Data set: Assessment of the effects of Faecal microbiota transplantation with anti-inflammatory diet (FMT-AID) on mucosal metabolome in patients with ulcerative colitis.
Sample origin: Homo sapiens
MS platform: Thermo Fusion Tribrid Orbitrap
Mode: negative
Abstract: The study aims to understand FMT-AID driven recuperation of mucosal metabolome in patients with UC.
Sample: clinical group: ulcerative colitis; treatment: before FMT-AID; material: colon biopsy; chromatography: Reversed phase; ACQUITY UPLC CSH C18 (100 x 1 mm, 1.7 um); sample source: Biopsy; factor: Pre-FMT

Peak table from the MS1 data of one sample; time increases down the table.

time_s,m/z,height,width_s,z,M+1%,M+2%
53,390.036,2.0e4,7,-,-,-
53,116.921,1.9e4,9,-,-,-
53,177.041,1.7e4,11,-,-,-
54,319.044,1.2e5,30,-,-,-
54,132.900,1.1e5,12,-,-,-
54,241.012,1.1e5,23,-,-,-
54,568.129,1.0e5,14,1,22,-
54,484.987,8.5e4,16,-,-,-
54,552.954,8.4e4,16,-,-,-
54,137.892,7.5e4,12,-,-,-
54,294.928,6.8e4,12,-,-,-
54,197.895,6.0e4,14,-,-,-
54,417.021,5.9e4,14,-,-,-
54,504.053,5.5e4,16,-,-,-
54,358.948,5.4e4,14,-,-,-
54,424.966,4.4e4,16,-,-,-
54,178.940,3.9e4,16,-,-,-
54,158.925,3.5e4,19,-,-,-
54,290.088,3.2e4,12,-,-,-
54,250.973,3.1e4,23,-,-,-
54,190.952,2.9e4,26,-,-,-
54,459.035,2.9e4,11,-,-,-
54,593.090,2.3e4,9,-,-,-
54,421.039,2.1e4,14,-,-,-
54,138.890,2.0e4,7,-,-,-
54,715.007,2.0e4,7,-,-,-
54,192.967,1.9e4,9,-,-,-
54,181.900,1.8e4,7,-,-,-
54,369.977,1.7e4,25,-,-,-
56,429.021,1.1e5,14,-,-,-
56,476.958,1.1e5,12,-,-,-
56,364.945,1.1e5,12,-,-,-
56,162.957,9.4e4,14,-,-,-
56,560.079,8.7e4,12,-,-,-
56,489.042,8.0e4,14,-,-,-
56,574.936,7.9e4,23,-,-,-
56,617.030,7.7e4,12,-,-,-
56,381.812,6.3e4,14,-,-,-
56,266.959,5.0e4,7,-,-,-
56,260.934,4.9e4,7,-,-,-
56,388.065,4.7e4,14,-,-,-
56,258.976,4.5e4,19,-,-,-
56,394.960,4.5e4,7,-,-,-
56,159.965,4.2e4,41,-,-,-
56,194.917,4.2e4,12,-,-,-
56,496.003,3.8e4,21,-,-,-
56,343.020,3.8e4,23,-,-,-
56,396.887,3.6e4,21,-,-,-
56,510.859,3.3e4,9,-,-,-
56,306.939,3.2e4,23,-,-,-
56,326.065,3.2e4,18,-,-,-
56,236.024,3.1e4,11,-,-,-
56,98.956,2.7e4,11,-,-,-
56,124.991,2.6e4,9,-,-,-
56,488.878,2.5e4,9,-,-,-
56,431.036,2.4e4,11,-,-,-
56,579.074,2.3e4,9,-,-,-
56,439.050,2.3e4,11,-,-,-
56,330.871,2.2e4,7,-,-,-
56,268.983,2.0e4,7,-,-,-
56,308.978,1.6e4,18,-,-,-
58,294.999,1.1e5,48,-,-,-
58,371.015,6.8e4,32,-,-,-
58,118.948,6.0e4,32,-,-,-
58,438.982,4.4e4,23,-,-,-
58,258.978,3.6e4,25,-,-,-
58,152.996,3.4e4,42,-,-,-
58,169.834,3.4e4,12,-,-,-
58,639.012,1.9e4,7,-,-,-
60,252.973,1.1e5,12,-,-,-
60,701.192,1.0e5,9,-,-,-
60,267.012,8.4e4,9,-,-,-
60,132.997,7.7e4,7,-,-,-
60,159.011,6.9e4,11,-,-,-
60,303.012,6.3e4,9,-,-,-
60,214.996,5.3e4,7,-,-,-
60,259.030,4.3e4,23,-,-,-
60,350.950,3.9e4,9,-,-,-
60,343.052,3.6e4,9,-,-,-
60,363.033,3.5e4,12,-,-,-
60,190.973,3.0e4,28,-,-,-
60,221.903,2.8e4,28,-,-,-
60,146.962,2.3e4,33,-,-,-
60,313.010,1.6e4,12,-,-,-
61,71.014,1.1e5,11,-,-,-
61,116.035,1.0e5,9,-,-,-
61,243.099,8.0e4,7,-,-,-
61,247.094,7.4e4,7,-,-,-
61,257.879,4.8e4,28,-,-,-
61,357.072,4.3e4,16,-,-,-
61,211.001,3.3e4,33,-,-,-
61,259.876,2.7e4,16,-,-,-
61,104.035,2.1e4,26,-,-,-
63,107.016,1.3e5,46,-,-,-
63,350.109,1.1e5,11,-,-,-
63,123.009,7.7e4,14,-,-,-
63,582.075,5.7e4,11,-,-,-
63,125.001,4.4e4,23,-,-,-
63,276.900,3.4e4,9,-,-,-
63,259.033,3.2e4,26,-,-,-
65,435.089,1.2e5,11,-,-,-
65,377.084,9.6e4,9,-,-,-
65,411.056,7.1e4,11,-,-,-
65,355.055,4.9e4,11,-,-,-
65,161.026,4.6e4,23,-,-,-
65,443.108,4.4e4,11,-,-,-
65,280.036,3.3e4,9,-,-,-
65,295.094,2.7e4,12,-,-,-
65,360.998,2.7e4,12,-,-,-
65,384.073,2.4e4,9,-,-,-
67,439.016,1.2e5,11,-,-,-
67,461.086,6.4e4,9,-,-,-
67,443.075,5.7e4,9,-,-,-
68,132.948,1.1e5,5,-,-,-
68,300.040,9.9e4,39,-,-,-
68,197.814,9.1e4,14,-,-,-
68,259.014,7.9e4,12,-,-,-
68,96.980,5.3e4,18,-,-,-
68,195.806,3.9e4,12,-,-,-
68,80.967,3.1e4,19,-,-,-
70,115.021,8.5e4,25,-,-,-
70,356.990,5.7e4,48,-,-,-
70,459.068,5.2e4,35,-,-,-
70,298.911,4.7e4,34,-,-,-
70,80.917,2.7e4,48,-,-,-
70,78.919,2.4e4,48,-,-,-
70,445.888,1.9e4,27,-,-,-
70,324.987,1.6e4,9,-,-,-
70,408.992,1.5e4,39,-,-,-
70,192.968,1.3e4,16,-,-,-
72,245.810,4.6e4,27,-,-,-
72,382.031,1.9e4,21,-,-,-
72,541.035,1.7e4,28,-,-,-
72,281.020,1.6e4,14,-,-,-
74,200.934,5.2e4,37,-,-,-
74,362.987,2.3e4,14,-,-,-
74,271.827,1.9e4,19,-,-,-
74,303.817,1.8e4,20,-,-,-
74,383.888,1.7e4,34,-,-,-
74,273.824,1.7e4,20,-,-,-
74,460.963,1.7e4,23,-,-,-
74,297.919,1.4e4,32,-,-,-
75,207.811,2.0e4,21,-,-,-
75,333.895,1.6e4,21,-,-,-
75,144.030,1.6e4,28,-,-,-
75,176.837,1.4e4,25,-,-,-
75,211.806,1.4e4,16,-,-,-
75,218.896,1.2e4,27,-,-,-
75,160.030,9.5e3,9,-,-,-
77,174.840,4.6e4,32,-,-,-
77,209.808,2.7e4,32,-,-,-
77,169.834,2.0e4,27,-,-,-
77,243.755,1.2e4,28,-,-,-
79,261.805,4.3e4,42,-,-,-
79,268.870,3.5e4,39,-,-,-
79,217.883,2.3e4,25,-,-,-
79,136.918,2.0e4,30,-,-,-
79,266.989,1.7e4,25,-,-,-
79,287.052,1.7e4,28,-,-,-
79,295.853,1.1e4,7,-,-,-
79,188.866,1.1e4,16,-,-,-
79,298.963,9.3e3,18,-,-,-
79,379.985,9.3e3,20,-,-,-
81,221.835,9.8e4,30,-,-,-
81,223.832,6.5e4,30,-,-,-
81,319.811,5.6e4,39,-,-,-
81,198.918,5.0e4,28,-,-,-
81,157.863,3.7e4,51,-,-,-
81,321.809,3.4e4,39,-,-,-
81,300.026,2.6e4,18,-,-,-
81,330.871,2.2e4,21,-,-,-
81,254.902,1.9e4,25,-,-,-
81,434.864,1.5e4,9,-,-,-
81,225.829,1.2e4,18,-,-,-
83,206.870,4.0e4,34,-,-,-
83,336.888,2.7e4,23,-,-,-
83,208.867,2.7e4,39,-,-,-
83,126.905,1.9e4,34,-,-,-
83,110.976,1.9e4,43,-,-,-
83,156.866,1.8e4,34,-,-,-
83,278.899,1.4e4,21,-,-,-
83,96.972,1.2e4,16,-,-,-
83,369.043,1.0e4,12,-,-,-
84,252.905,4.8e4,41,-,-,-
84,274.887,2.8e4,23,-,-,-
84,154.869,2.5e4,49,-,-,-
84,231.863,2.1e4,23,-,-,-
84,270.868,1.4e4,21,-,-,-
84,245.007,1.4e4,18,-,-,-
84,318.997,1.4e4,21,-,-,-
84,498.940,1.3e4,12,-,-,-
84,181.947,1.2e4,20,-,-,-
84,383.809,1.2e4,9,-,-,-
84,361.877,1.1e4,23,-,-,-
84,151.874,1.1e4,21,-,-,-
84,286.843,1.0e4,9,-,-,-
84,372.995,9.5e3,11,-,-,-
84,314.897,8.1e3,7,-,-,-
86,216.899,3.9e4,32,-,-,-
86,316.707,1.7e4,35,-,-,-
86,195.043,1.3e4,16,-,-,-
86,436.940,1.2e4,21,-,-,-
86,141.019,9.0e3,21,-,-,-
86,283.835,8.7e3,9,-,-,-
86,260.768,8.7e3,21,-,-,-
88,171.030,2.1e4,16,-,-,-
88,346.992,2.0e4,28,-,-,-
88,216.919,1.9e4,28,-,-,-
88,353.073,1.2e4,55,-,-,-
88,161.914,1.1e4,14,-,-,-
88,314.710,1.0e4,28,-,-,-
88,262.765,9.6e3,21,-,-,-
88,198.888,9.6e3,20,-,-,-
88,226.928,9.4e3,20,-,-,-
90,215.886,1.2e5,27,-,-,-
90,208.954,3.3e4,25,-,-,-
90,164.957,3.3e4,25,-,-,-
90,259.015,3.0e4,12,-,-,-
90,212.887,2.7e4,32,-,-,-
90,259.016,2.5e4,9,-,-,-
90,241.758,1.9e4,32,-,-,-
90,215.067,1.5e4,11,-,-,-
90,214.884,1.4e4,32,-,-,-
90,318.705,1.3e4,28,-,-,-
90,241.892,9.5e3,11,-,-,-
90,112.040,9.3e3,18,-,-,-
91,146.983,5.9e4,11,-,-,-
91,318.978,5.4e4,35,-,-,-
91,197.804,3.0e4,23,-,-,-
91,127.870,2.6e4,44,-,-,-
91,148.980,2.1e4,7,-,-,-
91,347.911,1.9e4,34,-,-,-
91,157.012,1.9e4,7,-,-,-
91,223.918,1.7e4,18,-,-,-
91,199.836,1.4e4,34,-,-,-
91,159.860,1.1e4,35,-,-,-
91,419.865,1.0e4,27,-,-,-
93,327.010,2.6e4,18,-,-,-
93,224.827,1.7e4,41,-,-,-
93,239.760,1.1e4,25,-,-,-
93,380.004,1.1e4,14,-,-,-
93,286.971,1.1e4,12,-,-,-
93,176.002,1.0e4,11,-,-,-
93,208.837,1.0e4,20,-,-,-
95,163.847,2.9e4,34,-,-,-
95,104.954,2.9e4,37,-,-,-
95,225.846,2.4e4,34,-,-,-
95,374.940,1.4e4,12,-,-,-
95,261.073,1.4e4,16,-,-,-
95,378.952,1.3e4,14,-,-,-
95,204.989,1.3e4,9,-,-,-
95,195.820,1.3e4,16,-,-,-
95,267.848,1.2e4,21,-,-,-
95,613.141,1.2e4,23,-,-,-
95,226.949,1.2e4,14,-,-,-
95,200.904,1.1e4,12,-,-,-
95,162.957,8.3e3,9,-,-,-
97,196.811,1.0e5,37,-,-,-
97,272.000,7.6e4,78,-,-,-
97,217.866,6.7e4,32,-,-,-
97,203.799,4.8e4,44,-,-,-
97,197.902,2.7e4,28,-,-,-
97,197.777,2.5e4,16,-,-,-
97,195.816,2.5e4,37,-,-,-
97,197.840,2.1e4,19,-,-,-
97,140.930,1.9e4,18,-,-,-
97,265.851,1.8e4,25,-,-,-
97,135.902,1.7e4,32,-,-,-
97,189.871,1.5e4,30,-,-,-
97,166.018,1.4e4,66,-,-,-
97,229.083,1.3e4,11,-,-,-
97,221.843,1.2e4,32,-,-,-
97,199.774,1.2e4,39,-,-,-
97,445.675,1.2e4,9,-,-,-
99,164.927,1.1e5,32,-,-,-
99,215.869,1.1e5,25,-,-,-
99,311.038,7.1e4,30,-,-,-
99,138.933,6.0e4,18,-,-,-
99,125.873,4.4e4,46,-,-,-
99,346.056,4.3e4,21,-,-,-
99,166.924,3.8e4,32,-,-,-
99,290.929,2.8e4,25,-,-,-
99,162.842,2.5e4,44,-,-,-
99,203.844,2.4e4,34,-,-,-
99,443.679,2.1e4,16,-,-,-
99,227.894,2.0e4,27,-,-,-
99,209.057,2.0e4,16,-,-,-
99,168.944,2.0e4,20,-,-,-
99,256.997,1.9e4,35,-,-,-
99,187.874,1.8e4,32,-,-,-
99,219.846,1.7e4,34,-,-,-
99,254.952,1.5e4,21,-,-,-
99,264.981,1.4e4,27,-,-,-
99,150.023,1.3e4,51,-,-,-
99,294.923,1.2e4,19,-,-,-
99,277.770,1.1e4,23,-,-,-
99,275.880,1.1e4,12,-,-,-
99,256.950,9.8e3,16,-,-,-
99,469.713,8.8e3,9,-,-,-
99,178.879,8.1e3,12,-,-,-
99,199.899,8.0e3,12,-,-,-
100,154.898,1.3e5,21,-,-,-
100,209.834,1.3e5,34,-,-,-
100,156.896,8.3e4,21,-,-,-
100,102.957,6.9e4,39,-,-,-
100,225.897,5.1e4,32,-,-,-
100,177.845,3.0e4,30,-,-,-
100,217.083,2.8e4,16,-,-,-
100,154.919,2.3e4,28,-,-,-
100,150.887,2.3e4,21,-,-,-
100,179.842,2.2e4,23,-,-,-
100,144.870,1.8e4,21,-,-,-
100,222.886,1.5e4,11,-,-,-
100,158.893,1.4e4,16,-,-,-
100,437.688,1.3e4,14,-,-,-
100,219.863,1.2e4,18,-,-,-
100,190.875,9.8e3,11,-,-,-
100,156.030,6.9e3,14,-,-,-
102,183.016,1.2e5,16,-,-,-
102,197.803,3.8e4,30,-,-,-
102,441.682,3.6e4,16,-,-,-
102,224.980,3.4e4,9,-,-,-
102,439.685,3.0e4,16,-,-,-
102,197.778,2.4e4,12,-,-,-
102,164.839,2.3e4,39,-,-,-
102,152.884,2.3e4,20,-,-,-
102,266.947,2.2e4,11,-,-,-
102,195.807,1.9e4,19,-,-,-
102,195.818,1.7e4,19,-,-,-
102,211.831,1.4e4,27,-,-,-
102,122.894,1.3e4,28,-,-,-
102,232.915,1.1e4,12,-,-,-
102,181.918,9.4e3,23,-,-,-
102,156.916,8.8e3,19,-,-,-
102,467.716,8.2e3,9,-,-,-
104,195.806,3.0e4,25,-,-,-
104,197.838,2.9e4,34,-,-,-
104,195.841,2.4e4,34,-,-,-
104,199.800,1.9e4,28,-,-,-
104,146.867,1.7e4,18,-,-,-
104,199.874,1.3e4,30,-,-,-
104,264.137,1.2e4,16,-,-,-
104,188.908,1.0e4,23,-,-,-
104,264.989,9.0e3,9,-,-,-
106,174.887,2.6e4,25,-,-,-
106,351.862,2.4e4,18,-,-,-
106,96.922,2.2e4,39,-,-,-
106,222.830,1.8e4,39,-,-,-
106,185.057,1.2e4,16,-,-,-
106,205.035,9.0e3,20,-,-,-
106,161.842,8.0e3,11,-,-,-
107,315.885,1.0e5,16,-,-,-
107,317.882,6.3e4,16,-,-,-
107,270.961,3.3e4,18,-,-,-
107,161.850,2.9e4,34,-,-,-
107,353.859,2.5e4,16,-,-,-
107,277.913,2.0e4,18,-,-,-
107,264.944,1.9e4,16,-,-,-
107,195.843,1.7e4,12,-,-,-
107,294.984,1.2e4,11,-,-,-
107,165.844,1.0e4,18,-,-,-
107,241.794,1.0e4,21,-,-,-
107,279.767,9.6e3,20,-,-,-
109,128.050,4.7e4,14,-,-,-
109,286.925,4.6e4,18,-,-,-
109,288.923,4.3e4,18,-,-,-
109,136.028,4.1e4,11,-,-,-
109,210.017,3.5e4,19,-,-,-
109,250.949,3.4e4,12,-,-,-
109,181.037,2.9e4,11,-,-,-
109,92.025,2.4e4,12,-,-,-
109,195.781,2.1e4,30,-,-,-
109,252.946,2.1e4,12,-,-,-
109,135.014,1.9e4,7,-,-,-
109,256.094,1.8e4,19,-,-,-
109,135.034,1.8e4,12,-,-,-
109,234.957,1.6e4,12,-,-,-
109,239.933,1.6e4,11,-,-,-
109,192.990,1.5e4,18,-,-,-
109,290.920,1.4e4,14,-,-,-
109,240.028,1.1e4,11,-,-,-
109,319.879,9.9e3,9,-,-,-
109,180.860,9.3e3,21,-,-,-
111,227.905,3.5e4,12,-,-,-
111,119.947,2.7e4,32,-,-,-
111,237.936,2.2e4,14,-,-,-
111,235.918,2.1e4,19,-,-,-
111,135.035,1.9e4,11,-,-,-
111,239.068,1.8e4,16,-,-,-
111,257.961,1.6e4,21,-,-,-
111,273.874,1.0e4,28,-,-,-
113,275.018,1.1e5,98,-,-,-
113,247.965,6.9e4,18,-,-,-
113,191.025,3.8e4,21,-,-,-
113,191.015,3.7e4,18,-,-,-
113,173.540,3.0e4,11,-,-,-
113,310.979,2.9e4,30,-,-,-
113,405.029,2.5e4,23,-,-,-
113,249.962,2.4e4,14,-,-,-
113,184.955,2.3e4,27,-,-,-
